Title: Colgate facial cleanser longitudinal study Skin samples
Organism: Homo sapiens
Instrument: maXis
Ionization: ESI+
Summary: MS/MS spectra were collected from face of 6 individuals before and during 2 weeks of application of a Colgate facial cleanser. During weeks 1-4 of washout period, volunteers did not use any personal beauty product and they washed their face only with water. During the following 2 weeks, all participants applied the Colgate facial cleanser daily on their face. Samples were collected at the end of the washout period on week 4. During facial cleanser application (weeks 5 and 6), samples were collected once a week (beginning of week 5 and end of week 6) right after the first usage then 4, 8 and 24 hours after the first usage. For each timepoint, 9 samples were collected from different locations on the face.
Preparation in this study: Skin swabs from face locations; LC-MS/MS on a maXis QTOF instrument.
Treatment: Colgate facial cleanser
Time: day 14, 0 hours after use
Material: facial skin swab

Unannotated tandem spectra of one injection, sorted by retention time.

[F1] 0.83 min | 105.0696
| peak_mz | Abund |
| --- | --- |
| 77.040 | 13 |
| 105.069 | 100 |

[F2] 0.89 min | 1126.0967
| peak_mz | Abund |
| --- | --- |
| 188.070 | 42 |
| 189.073 | 6 |
| 203.139 | 7 |
| 205.097 | 100 |
| 206.099 | 9 |
| 922.005 | 24 |
| 923.010 | 4 |

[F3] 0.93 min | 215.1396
| peak_mz | Abund |
| --- | --- |
| 111.082 | 62 |
| 115.081 | 100 |
| 116.068 | 82 |
| 130.065 | 64 |
| 153.998 | 64 |
| 158.076 | 99 |
| 172.984 | 87 |

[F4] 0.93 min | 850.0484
| peak_mz | Abund |
| --- | --- |
| 185.978 | 4 |
| 245.936 | 8 |
| 254.968 | 5 |
| 317.950 | 4 |
| 340.922 | 5 |
| 346.081 | 6 |
| 359.952 | 5 |
| 409.957 | 4 |
| 431.941 | 7 |
| 449.956 | 7 |
| 520.999 | 4 |
| 543.981 | 11 |
| 563.970 | 10 |
| 615.972 | 4 |
| 655.980 | 6 |
| 675.969 | 20 |
| 676.983 | 6 |
| 696.001 | 5 |
| 808.002 | 100 |
| 809.008 | 15 |
| 809.062 | 4 |
| 850.038 | 53 |

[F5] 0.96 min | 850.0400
| peak_mz | Abund |
| --- | --- |
| 232.923 | 4 |
| 236.961 | 4 |
| 245.007 | 4 |
| 245.943 | 5 |
| 247.943 | 4 |
| 248.916 | 7 |
| 256.968 | 4 |
| 261.140 | 4 |
| 269.941 | 6 |
| 299.933 | 4 |
| 301.968 | 4 |
| 320.922 | 4 |
| 357.967 | 3 |
| 411.949 | 4 |
| 543.958 | 7 |
| 564.964 | 4 |
| 655.974 | 4 |
| 675.979 | 18 |
| 676.040 | 4 |
| 808.006 | 100 |
| 809.004 | 32 |
| 850.046 | 29 |

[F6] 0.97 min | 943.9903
| peak_mz | Abund |
| --- | --- |
| 188.071 | 6 |
| 205.098 | 5 |
| 233.996 | 5 |
| 317.116 | 3 |
| 328.155 | 5 |
| 367.100 | 4 |
| 372.970 | 5 |
| 460.153 | 6 |
| 494.959 | 5 |
| 497.282 | 6 |
| 550.252 | 4 |
| 580.983 | 5 |
| 586.994 | 5 |
| 589.147 | 5 |
| 617.860 | 7 |
| 627.574 | 4 |
| 677.102 | 4 |
| 688.307 | 11 |
| 702.242 | 3 |
| 732.003 | 5 |
| 769.039 | 4 |
| 943.990 | 100 |

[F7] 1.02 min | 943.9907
| peak_mz | Abund |
| --- | --- |
| 140.078 | 4 |
| 188.059 | 7 |
| 200.090 | 7 |
| 205.090 | 6 |
| 227.077 | 7 |
| 269.120 | 9 |
| 328.160 | 5 |
| 338.174 | 7 |
| 447.130 | 4 |
| 458.077 | 5 |
| 470.114 | 6 |
| 497.074 | 5 |
| 539.185 | 4 |
| 547.831 | 7 |
| 561.444 | 10 |
| 565.972 | 5 |
| 613.661 | 6 |
| 740.326 | 7 |
| 764.372 | 8 |
| 809.098 | 4 |
| 942.474 | 4 |
| 943.992 | 100 |

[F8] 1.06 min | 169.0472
| peak_mz | Abund |
| --- | --- |
| 109.065 | 39 |
| 111.082 | 22 |
| 139.980 | 27 |
| 169.046 | 100 |

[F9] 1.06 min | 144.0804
| peak_mz | Abund |
| --- | --- |
| 84.958 | 13 |
| 144.081 | 100 |

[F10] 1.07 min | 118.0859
| peak_mz | Abund |
| --- | --- |
| 101.027 | 30 |
| 118.089 | 100 |

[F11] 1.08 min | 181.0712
| peak_mz | Abund |
| --- | --- |
| 125.071 | 13 |
| 136.077 | 11 |
| 138.070 | 15 |
| 159.965 | 13 |
| 169.074 | 11 |
| 175.982 | 17 |
| 177.979 | 12 |
| 181.075 | 100 |

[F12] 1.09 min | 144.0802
| peak_mz | Abund |
| --- | --- |
| 99.043 | 21 |
| 121.965 | 17 |
| 144.080 | 100 |

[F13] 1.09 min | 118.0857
| peak_mz | Abund |
| --- | --- |
| 116.965 | 14 |
| 117.070 | 22 |
| 118.061 | 45 |
| 118.085 | 100 |

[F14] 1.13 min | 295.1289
| peak_mz | Abund |
| --- | --- |
| 84.049 | 18 |
| 97.064 | 20 |
| 120.080 | 21 |
| 121.084 | 18 |
| 154.102 | 12 |
| 166.088 | 63 |
| 175.114 | 9 |
| 211.204 | 16 |
| 231.115 | 30 |
| 232.109 | 16 |
| 240.139 | 11 |
| 252.970 | 5 |
| 253.115 | 8 |
| 255.109 | 10 |
| 266.919 | 9 |
| 276.139 | 14 |
| 277.126 | 15 |
| 293.207 | 25 |
| 295.132 | 100 |

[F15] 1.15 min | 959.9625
| peak_mz | Abund |
| --- | --- |
| 205.105 | 24 |
| 295.931 | 11 |
| 321.077 | 12 |
| 327.047 | 19 |
| 355.982 | 9 |
| 365.992 | 18 |
| 447.135 | 12 |
| 490.843 | 16 |
| 491.186 | 9 |
| 555.915 | 6 |
| 649.209 | 7 |
| 679.868 | 14 |
| 714.936 | 12 |
| 825.941 | 15 |
| 915.201 | 9 |
| 916.980 | 6 |
| 921.245 | 10 |
| 926.173 | 9 |
| 944.213 | 8 |
| 957.976 | 12 |
| 958.020 | 27 |
| 959.960 | 100 |

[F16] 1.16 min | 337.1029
| peak_mz | Abund |
| --- | --- |
| 120.079 | 12 |
| 155.077 | 14 |
| 205.102 | 9 |
| 223.117 | 7 |
| 225.101 | 9 |
| 226.154 | 12 |
| 240.098 | 11 |
| 307.064 | 10 |
| 311.202 | 13 |
| 337.100 | 100 |

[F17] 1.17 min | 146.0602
| peak_mz | Abund |
| --- | --- |
| 91.055 | 23 |
| 121.964 | 13 |
| 122.017 | 10 |
| 128.065 | 18 |
| 146.062 | 100 |

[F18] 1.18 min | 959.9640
| peak_mz | Abund |
| --- | --- |
| 272.944 | 15 |
| 321.929 | 17 |
| 379.169 | 11 |
| 413.938 | 8 |
| 430.156 | 27 |
| 439.921 | 11 |
| 455.211 | 16 |
| 473.136 | 18 |
| 539.122 | 12 |
| 541.515 | 8 |
| 545.960 | 13 |
| 566.962 | 18 |
| 602.972 | 10 |
| 627.998 | 11 |
| 664.230 | 12 |
| 677.974 | 11 |
| 747.933 | 11 |
| 769.964 | 10 |
| 843.972 | 8 |
| 901.949 | 23 |
| 958.017 | 53 |
| 959.969 | 100 |

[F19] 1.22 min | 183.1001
| peak_mz | Abund |
| --- | --- |
| 113.964 | 23 |
| 131.975 | 17 |
| 141.961 | 12 |
| 159.970 | 100 |
| 183.098 | 51 |

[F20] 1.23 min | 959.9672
| peak_mz | Abund |
| --- | --- |
| 205.096 | 28 |
| 249.006 | 20 |
| 294.854 | 7 |
| 357.919 | 14 |
| 359.015 | 15 |
| 408.250 | 7 |
| 423.173 | 7 |
| 561.194 | 14 |
| 572.132 | 14 |
| 597.929 | 16 |
| 656.470 | 20 |
| 687.051 | 15 |
| 713.939 | 15 |
| 753.144 | 11 |
| 827.001 | 15 |
| 902.031 | 12 |
| 902.986 | 4 |
| 940.988 | 15 |
| 958.016 | 67 |
| 959.960 | 100 |

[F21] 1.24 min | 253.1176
| peak_mz | Abund |
| --- | --- |
| 95.085 | 7 |
| 106.051 | 7 |
| 111.124 | 9 |
| 115.075 | 7 |
| 121.100 | 2 |
| 134.105 | 7 |
| 149.135 | 13 |
| 155.117 | 8 |
| 157.116 | 14 |
| 159.080 | 12 |
| 163.148 | 7 |
| 166.086 | 35 |
| 167.085 | 9 |
| 199.172 | 7 |
| 207.132 | 2 |
| 207.173 | 3 |
| 214.186 | 4 |
| 236.113 | 15 |
| 253.118 | 100 |

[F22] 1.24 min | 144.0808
| peak_mz | Abund |
| --- | --- |
| 84.958 | 5 |
| 98.097 | 14 |
| 114.962 | 15 |
| 125.098 | 14 |
| 144.079 | 100 |

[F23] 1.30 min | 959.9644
| peak_mz | Abund |
| --- | --- |
| 205.093 | 14 |
| 229.922 | 17 |
| 279.136 | 18 |
| 307.183 | 16 |
| 363.007 | 13 |
| 424.469 | 24 |
| 447.137 | 13 |
| 484.872 | 18 |
| 493.136 | 12 |
| 509.222 | 17 |
| 513.056 | 19 |
| 531.082 | 12 |
| 545.957 | 14 |
| 620.052 | 11 |
| 623.094 | 12 |
| 712.959 | 12 |
| 713.944 | 17 |
| 739.188 | 14 |
| 752.068 | 13 |
| 941.491 | 22 |
| 957.989 | 100 |
| 959.973 | 87 |

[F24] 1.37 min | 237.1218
| peak_mz | Abund |
| --- | --- |
| 97.062 | 15 |
| 120.076 | 19 |
| 129.106 | 11 |
| 166.088 | 100 |
| 218.147 | 15 |
| 219.212 | 17 |
| 221.075 | 15 |
| 237.121 | 91 |

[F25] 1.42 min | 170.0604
| peak_mz | Abund |
| --- | --- |
| 142.067 | 9 |
| 170.060 | 100 |

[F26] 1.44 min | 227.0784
| peak_mz | Abund |
| --- | --- |
| 86.094 | 14 |
| 97.068 | 23 |
| 116.071 | 30 |
| 120.079 | 14 |
| 121.100 | 25 |
| 183.085 | 9 |
| 183.114 | 100 |
| 186.005 | 16 |
| 211.101 | 16 |
| 227.082 | 70 |

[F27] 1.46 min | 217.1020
| peak_mz | Abund |
| --- | --- |
| 121.084 | 12 |
| 174.119 | 27 |
| 181.082 | 9 |
| 201.152 | 17 |
| 217.100 | 100 |

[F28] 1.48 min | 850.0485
| peak_mz | Abund |
| --- | --- |
| 226.021 | 6 |
| 228.916 | 5 |
| 245.932 | 7 |
| 255.964 | 5 |
| 257.942 | 4 |
| 281.031 | 4 |
| 289.943 | 6 |
| 299.926 | 5 |
| 319.937 | 6 |
| 325.079 | 4 |
| 343.925 | 4 |
| 411.945 | 6 |
| 431.960 | 6 |
| 451.956 | 4 |
| 543.963 | 8 |
| 563.971 | 6 |
| 655.973 | 7 |
| 675.982 | 15 |
| 807.999 | 100 |
| 809.011 | 33 |
| 810.032 | 7 |
| 850.048 | 26 |

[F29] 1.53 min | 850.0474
| peak_mz | Abund |
| --- | --- |
| 153.989 | 4 |
| 228.914 | 6 |
| 246.930 | 8 |
| 254.971 | 4 |
| 299.942 | 5 |
| 303.186 | 4 |
| 319.941 | 7 |
| 329.200 | 5 |
| 411.945 | 9 |
| 451.971 | 7 |
| 523.966 | 5 |
| 543.962 | 5 |
| 544.962 | 4 |
| 563.968 | 5 |
| 596.305 | 4 |
| 675.984 | 10 |
| 677.007 | 4 |
| 678.960 | 4 |
| 693.999 | 7 |
| 696.000 | 7 |
| 808.009 | 100 |
| 809.007 | 13 |

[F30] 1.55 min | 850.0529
| peak_mz | Abund |
| --- | --- |
| 226.915 | 6 |
| 236.962 | 5 |
| 245.944 | 6 |
| 292.930 | 3 |
| 299.932 | 5 |
| 319.930 | 6 |
| 329.986 | 3 |
| 431.945 | 3 |
| 444.142 | 4 |
| 471.959 | 7 |
| 523.957 | 5 |
| 543.967 | 5 |
| 566.936 | 3 |
| 612.076 | 3 |
| 655.969 | 4 |
| 656.996 | 4 |
| 675.981 | 17 |
| 808.005 | 100 |
| 808.990 | 12 |
| 809.029 | 13 |
| 809.989 | 4 |
| 850.044 | 41 |

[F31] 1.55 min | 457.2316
| peak_mz | Abund |
| --- | --- |
| 138.913 | 4 |
| 172.061 | 4 |
| 183.114 | 51 |
| 184.116 | 35 |
| 185.087 | 3 |
| 229.116 | 100 |
| 229.153 | 79 |
| 230.117 | 22 |
| 231.168 | 11 |
| 232.172 | 14 |
| 239.069 | 12 |
| 240.122 | 14 |
| 317.090 | 4 |
| 324.109 | 9 |
| 369.234 | 6 |
| 418.955 | 8 |
| 437.272 | 11 |
| 455.196 | 8 |

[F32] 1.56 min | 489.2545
| peak_mz | Abund |
| --- | --- |
| 132.099 | 18 |
| 201.113 | 5 |
| 215.011 | 5 |
| 244.108 | 8 |
| 261.143 | 100 |
| 262.151 | 10 |
| 283.129 | 6 |
| 297.130 | 5 |
| 297.208 | 11 |
| 303.254 | 3 |
| 313.200 | 6 |
| 316.826 | 4 |
| 399.190 | 9 |
| 416.755 | 9 |
| 433.225 | 6 |
| 455.168 | 6 |

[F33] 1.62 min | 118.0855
| peak_mz | Abund |
| --- | --- |
| 117.934 | 13 |
| 118.087 | 100 |

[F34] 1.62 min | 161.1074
| peak_mz | Abund |
| --- | --- |
| 133.105 | 17 |
| 144.082 | 100 |
| 161.106 | 13 |

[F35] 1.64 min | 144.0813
| peak_mz | Abund |
| --- | --- |
| 125.100 | 15 |
| 127.035 | 12 |
| 144.079 | 100 |

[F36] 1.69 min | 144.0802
| peak_mz | Abund |
| --- | --- |
| 84.957 | 11 |
| 121.965 | 16 |
| 144.080 | 100 |

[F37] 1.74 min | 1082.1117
| peak_mz | Abund |
| --- | --- |
| 117.073 | 11 |
| 133.104 | 5 |
| 144.081 | 55 |
| 145.081 | 4 |
| 157.082 | 7 |
| 161.106 | 100 |
| 162.109 | 13 |
| 165.139 | 4 |
| 231.165 | 5 |
| 261.180 | 4 |
| 307.112 | 4 |
| 372.923 | 3 |
| 388.172 | 4 |
| 443.238 | 5 |
| 453.951 | 3 |
| 655.974 | 3 |
| 676.052 | 4 |
| 807.998 | 9 |
| 811.350 | 4 |
| 850.098 | 4 |
| 915.282 | 3 |
| 922.009 | 13 |

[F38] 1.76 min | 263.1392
| peak_mz | Abund |
| --- | --- |
| 105.053 | 98 |
| 115.082 | 86 |
| 132.099 | 70 |
| 166.086 | 64 |
| 188.070 | 70 |
| 192.979 | 100 |
| 202.026 | 39 |
| 213.098 | 30 |
| 243.207 | 33 |
| 245.192 | 75 |
| 246.072 | 49 |
| 246.101 | 59 |

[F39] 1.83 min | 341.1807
| peak_mz | Abund |
| --- | --- |
| 156.080 | 100 |
| 158.117 | 28 |
| 159.101 | 44 |
| 163.073 | 21 |
| 183.115 | 63 |
| 184.124 | 38 |
| 196.088 | 36 |
| 205.063 | 40 |
| 211.110 | 53 |
| 217.078 | 30 |
| 252.983 | 36 |
| 260.124 | 31 |
| 279.130 | 70 |
| 281.071 | 38 |
| 283.082 | 27 |
| 283.131 | 31 |
| 311.194 | 33 |
| 321.249 | 43 |
| 324.177 | 40 |
| 339.123 | 32 |
| 339.184 | 59 |
| 339.283 | 29 |

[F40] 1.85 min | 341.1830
| peak_mz | Abund |
| --- | --- |
| 110.068 | 10 |
| 156.076 | 57 |
| 170.064 | 13 |
| 181.079 | 4 |
| 183.110 | 15 |
| 202.090 | 14 |
| 211.102 | 10 |
| 243.136 | 4 |
| 254.152 | 16 |
| 272.147 | 12 |
| 275.991 | 7 |
| 276.123 | 13 |
| 290.061 | 12 |
| 309.228 | 12 |
| 323.188 | 15 |
| 325.163 | 11 |
| 331.221 | 11 |
| 339.282 | 6 |
| 341.180 | 100 |

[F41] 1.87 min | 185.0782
| peak_mz | Abund |
| --- | --- |
| 113.969 | 8 |
| 153.825 | 3 |
| 157.132 | 10 |
| 166.067 | 9 |
| 167.109 | 4 |
| 185.077 | 100 |

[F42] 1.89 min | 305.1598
| peak_mz | Abund |
| --- | --- |
| 86.097 | 19 |
| 101.055 | 22 |
| 118.088 | 14 |
| 129.106 | 18 |
| 137.171 | 5 |
| 180.106 | 5 |
| 181.129 | 19 |
| 185.104 | 12 |
| 187.093 | 18 |
| 187.116 | 19 |
| 205.123 | 22 |
| 237.008 | 10 |
| 242.077 | 17 |
| 243.295 | 5 |
| 245.878 | 14 |
| 265.758 | 5 |
| 269.113 | 23 |
| 277.005 | 21 |
| 289.269 | 14 |
| 303.205 | 11 |
| 305.158 | 100 |

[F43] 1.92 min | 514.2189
| peak_mz | Abund |
| --- | --- |
| 102.055 | 10 |
| 116.066 | 7 |
| 130.049 | 10 |
| 148.061 | 44 |
| 183.113 | 41 |
| 199.063 | 9 |
| 211.123 | 7 |
| 217.077 | 18 |
| 223.100 | 6 |
| 235.096 | 100 |
| 236.091 | 18 |
| 239.114 | 10 |
| 258.109 | 6 |
| 264.101 | 7 |
| 267.109 | 15 |
| 298.137 | 7 |
| 326.140 | 8 |
| 368.161 | 9 |
| 381.170 | 7 |
| 402.135 | 6 |
| 437.173 | 7 |
| 512.367 | 6 |

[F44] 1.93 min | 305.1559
| peak_mz | Abund |
| --- | --- |
| 86.097 | 19 |
| 93.042 | 16 |
| 98.987 | 14 |
| 110.070 | 13 |
| 135.119 | 17 |
| 147.076 | 4 |
| 156.071 | 13 |
| 182.079 | 6 |
| 187.004 | 5 |
| 188.074 | 17 |
| 200.190 | 17 |
| 201.111 | 10 |
| 205.101 | 25 |
| 218.044 | 5 |
| 229.119 | 14 |
| 245.107 | 9 |
| 269.172 | 11 |
| 285.168 | 16 |
| 286.249 | 15 |
| 289.025 | 11 |
| 303.171 | 18 |
| 305.155 | 100 |

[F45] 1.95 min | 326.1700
| peak_mz | Abund |
| --- | --- |
| 89.054 | 30 |
| 99.085 | 24 |
| 110.069 | 34 |
| 130.063 | 26 |
| 158.089 | 49 |
| 197.997 | 32 |
| 199.091 | 49 |
| 213.128 | 39 |
| 221.954 | 32 |
| 225.095 | 55 |
| 235.147 | 47 |
| 245.080 | 61 |
| 251.146 | 14 |
| 267.282 | 36 |
| 277.144 | 39 |
| 280.167 | 100 |
| 281.171 | 51 |
| 282.180 | 15 |
| 283.182 | 16 |
| 285.324 | 41 |
| 310.131 | 36 |
| 317.213 | 9 |

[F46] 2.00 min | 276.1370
| peak_mz | Abund |
| --- | --- |
| 106.046 | 14 |
| 116.078 | 25 |
| 160.101 | 12 |
| 166.082 | 12 |
| 188.070 | 13 |
| 189.074 | 15 |
| 202.083 | 100 |
| 205.095 | 98 |
| 206.853 | 8 |
| 213.128 | 17 |
| 218.113 | 12 |
| 223.130 | 18 |
| 233.138 | 20 |
| 240.065 | 18 |
| 240.120 | 16 |
| 257.147 | 27 |
| 258.072 | 18 |
| 258.093 | 16 |
| 259.083 | 18 |
| 259.139 | 32 |
| 260.144 | 17 |
| 264.072 | 17 |

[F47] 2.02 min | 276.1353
| peak_mz | Abund |
| --- | --- |
| 98.104 | 10 |
| 129.100 | 11 |
| 156.075 | 30 |
| 157.083 | 15 |
| 159.099 | 25 |
| 170.062 | 39 |
| 176.088 | 25 |
| 184.074 | 26 |
| 188.072 | 77 |
| 189.076 | 15 |
| 202.080 | 13 |
| 203.096 | 14 |
| 205.096 | 35 |
| 206.095 | 11 |
| 211.095 | 10 |
| 233.130 | 14 |
| 236.888 | 10 |
| 240.138 | 17 |
| 240.175 | 12 |
| 259.176 | 12 |
| 267.064 | 17 |
| 276.138 | 100 |

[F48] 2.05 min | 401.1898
| peak_mz | Abund |
| --- | --- |
| 129.103 | 13 |
| 130.090 | 17 |
| 159.073 | 14 |
| 161.087 | 12 |
| 184.079 | 10 |
| 187.131 | 10 |
| 189.122 | 11 |
| 197.128 | 12 |
| 200.061 | 12 |
| 211.102 | 9 |
| 212.089 | 100 |
| 213.088 | 24 |
| 214.124 | 10 |
| 229.014 | 13 |
| 247.097 | 10 |
| 285.167 | 10 |
| 337.178 | 10 |
| 353.193 | 14 |
| 385.215 | 13 |
| 399.139 | 10 |
| 399.196 | 15 |
| 401.188 | 10 |

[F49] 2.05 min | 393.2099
| peak_mz | Abund |
| --- | --- |
| 123.079 | 11 |
| 129.101 | 8 |
| 184.067 | 13 |
| 215.138 | 9 |
| 244.148 | 10 |
| 245.192 | 13 |
| 249.109 | 9 |
| 261.160 | 9 |
| 263.147 | 8 |
| 274.099 | 7 |
| 275.100 | 9 |
| 286.069 | 8 |
| 288.175 | 13 |
| 292.051 | 7 |
| 292.164 | 8 |
| 296.136 | 7 |
| 316.142 | 8 |
| 325.203 | 8 |
| 353.207 | 6 |
| 385.880 | 7 |
| 391.190 | 10 |
| 393.210 | 100 |

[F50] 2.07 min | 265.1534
| peak_mz | Abund |
| --- | --- |
| 106.050 | 16 |
| 112.852 | 4 |
| 116.066 | 6 |
| 117.075 | 21 |
| 120.085 | 14 |
| 121.084 | 21 |
| 130.054 | 3 |
| 144.999 | 11 |
| 164.150 | 20 |
| 166.089 | 18 |
| 167.095 | 16 |
| 175.075 | 11 |
| 186.126 | 16 |
| 203.108 | 10 |
| 215.135 | 14 |
| 226.110 | 5 |
| 231.092 | 5 |
| 248.090 | 11 |
| 249.116 | 7 |
| 257.064 | 14 |
| 258.188 | 16 |
| 265.157 | 100 |

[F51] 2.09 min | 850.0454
| peak_mz | Abund |
| --- | --- |
| 228.914 | 5 |
| 254.968 | 3 |
| 283.145 | 4 |
| 299.922 | 10 |
| 317.939 | 8 |
| 319.937 | 5 |
| 340.918 | 4 |
| 348.980 | 3 |
| 359.947 | 6 |
| 367.995 | 3 |
| 439.995 | 3 |
| 451.945 | 6 |
| 460.988 | 4 |
| 535.220 | 5 |
| 543.967 | 6 |
| 563.965 | 12 |
| 564.962 | 4 |
| 675.983 | 13 |
| 808.003 | 100 |
| 809.015 | 10 |
| 810.011 | 5 |
| 850.050 | 27 |

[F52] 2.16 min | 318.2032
| peak_mz | Abund |
| --- | --- |
| 102.094 | 18 |
| 110.069 | 13 |
| 120.055 | 16 |
| 132.101 | 19 |
| 149.060 | 16 |
| 156.083 | 14 |
| 159.115 | 83 |
| 163.091 | 22 |
| 167.099 | 19 |
| 173.135 | 26 |
| 176.117 | 14 |
| 187.104 | 87 |
| 188.071 | 29 |
| 188.114 | 18 |
| 197.190 | 14 |
| 201.122 | 100 |
| 204.125 | 20 |
| 239.063 | 19 |
| 247.141 | 14 |
| 282.080 | 18 |
| 294.032 | 17 |
| 318.205 | 68 |

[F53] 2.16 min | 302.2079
| peak_mz | Abund |
| --- | --- |
| 86.095 | 24 |
| 121.077 | 25 |
| 123.115 | 27 |
| 137.058 | 92 |
| 143.117 | 53 |
| 152.117 | 28 |
| 159.090 | 42 |
| 171.114 | 100 |
| 172.116 | 30 |
| 173.066 | 23 |
| 179.102 | 22 |
| 184.101 | 28 |
| 192.061 | 24 |
| 198.152 | 26 |
| 227.118 | 31 |
| 228.121 | 30 |
| 263.106 | 25 |
| 267.251 | 23 |
| 283.184 | 26 |
| 284.117 | 25 |
| 287.135 | 32 |
| 302.204 | 36 |

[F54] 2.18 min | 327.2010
| peak_mz | Abund |
| --- | --- |
| 110.070 | 19 |
| 120.080 | 100 |
| 123.077 | 22 |
| 129.103 | 23 |
| 131.073 | 18 |
| 133.084 | 92 |
| 136.081 | 19 |
| 156.072 | 26 |
| 173.061 | 18 |
| 177.121 | 19 |
| 179.131 | 21 |
| 183.152 | 24 |
| 197.125 | 18 |
| 208.146 | 22 |
| 210.068 | 25 |
| 213.155 | 21 |
| 214.165 | 21 |
| 215.144 | 37 |
| 221.132 | 20 |
| 223.155 | 18 |
| 287.131 | 19 |
| 313.100 | 18 |

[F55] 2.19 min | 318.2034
| peak_mz | Abund |
| --- | --- |
| 110.074 | 21 |
| 116.070 | 26 |
| 130.122 | 14 |
| 159.071 | 18 |
| 159.115 | 59 |
| 167.067 | 11 |
| 173.128 | 20 |
| 183.146 | 13 |
| 187.108 | 100 |
| 188.079 | 12 |
| 201.132 | 15 |
| 205.112 | 12 |
| 209.081 | 11 |
| 214.085 | 15 |
| 219.133 | 17 |
| 220.138 | 13 |
| 272.121 | 15 |
| 281.181 | 15 |
| 283.130 | 14 |
| 300.148 | 16 |
| 316.187 | 17 |
| 318.204 | 48 |

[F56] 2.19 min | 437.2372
| peak_mz | Abund |
| --- | --- |
| 113.105 | 10 |
| 130.083 | 9 |
| 163.103 | 16 |
| 165.120 | 9 |
| 171.097 | 11 |
| 175.111 | 12 |
| 185.054 | 10 |
| 186.130 | 13 |
| 203.083 | 11 |
| 216.129 | 10 |
| 217.084 | 9 |
| 240.139 | 12 |
| 255.116 | 12 |
| 258.142 | 9 |
| 264.126 | 11 |
| 285.151 | 10 |
| 306.144 | 11 |
| 376.196 | 9 |
| 393.242 | 9 |
| 398.133 | 10 |
| 417.059 | 10 |
| 437.239 | 100 |

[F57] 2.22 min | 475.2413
| peak_mz | Abund |
| --- | --- |
| 89.059 | 11 |
| 103.062 | 11 |
| 132.102 | 14 |
| 143.120 | 12 |
| 187.108 | 10 |
| 195.119 | 12 |
| 199.073 | 15 |
| 201.123 | 40 |
| 229.119 | 100 |
| 230.125 | 9 |
| 246.147 | 17 |
| 247.131 | 42 |
| 265.134 | 12 |
| 299.166 | 11 |
| 309.191 | 9 |
| 344.154 | 20 |
| 346.159 | 9 |
| 376.172 | 11 |
| 376.191 | 11 |
| 398.240 | 11 |
| 473.268 | 34 |
| 475.236 | 74 |

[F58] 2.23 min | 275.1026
| peak_mz | Abund |
| --- | --- |
| 93.073 | 18 |
| 107.072 | 29 |
| 118.066 | 17 |
| 127.045 | 17 |
| 129.099 | 25 |
| 130.068 | 24 |
| 139.036 | 19 |
| 155.065 | 19 |
| 157.095 | 27 |
| 159.092 | 97 |
| 175.087 | 19 |
| 184.075 | 70 |
| 202.088 | 100 |
| 203.091 | 49 |
| 217.161 | 17 |
| 228.213 | 26 |
| 231.113 | 18 |
| 240.071 | 18 |
| 258.073 | 22 |
| 258.109 | 25 |
| 271.171 | 17 |
| 275.103 | 77 |

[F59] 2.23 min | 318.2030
| peak_mz | Abund |
| --- | --- |
| 85.039 | 14 |
| 89.057 | 12 |
| 102.089 | 15 |
| 115.044 | 16 |
| 120.067 | 17 |
| 136.073 | 12 |
| 143.075 | 15 |
| 158.102 | 12 |
| 159.112 | 46 |
| 162.096 | 16 |
| 173.129 | 13 |
| 187.105 | 100 |
| 188.114 | 13 |
| 197.075 | 14 |
| 205.115 | 12 |
| 209.083 | 18 |
| 245.129 | 11 |
| 281.100 | 12 |
| 296.143 | 15 |
| 302.175 | 15 |
| 316.214 | 26 |
| 318.205 | 36 |

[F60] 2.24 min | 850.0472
| peak_mz | Abund |
| --- | --- |
| 236.958 | 5 |
| 245.939 | 6 |
| 258.960 | 3 |
| 315.940 | 3 |
| 334.132 | 4 |
| 356.863 | 3 |
| 368.176 | 3 |
| 375.118 | 3 |
| 419.991 | 3 |
| 431.937 | 4 |
| 460.111 | 5 |
| 471.958 | 4 |
| 543.957 | 7 |
| 552.013 | 6 |
| 563.958 | 3 |
| 583.984 | 3 |
| 655.982 | 6 |
| 675.988 | 10 |
| 676.980 | 4 |
| 808.003 | 100 |
| 809.003 | 14 |
| 850.047 | 35 |
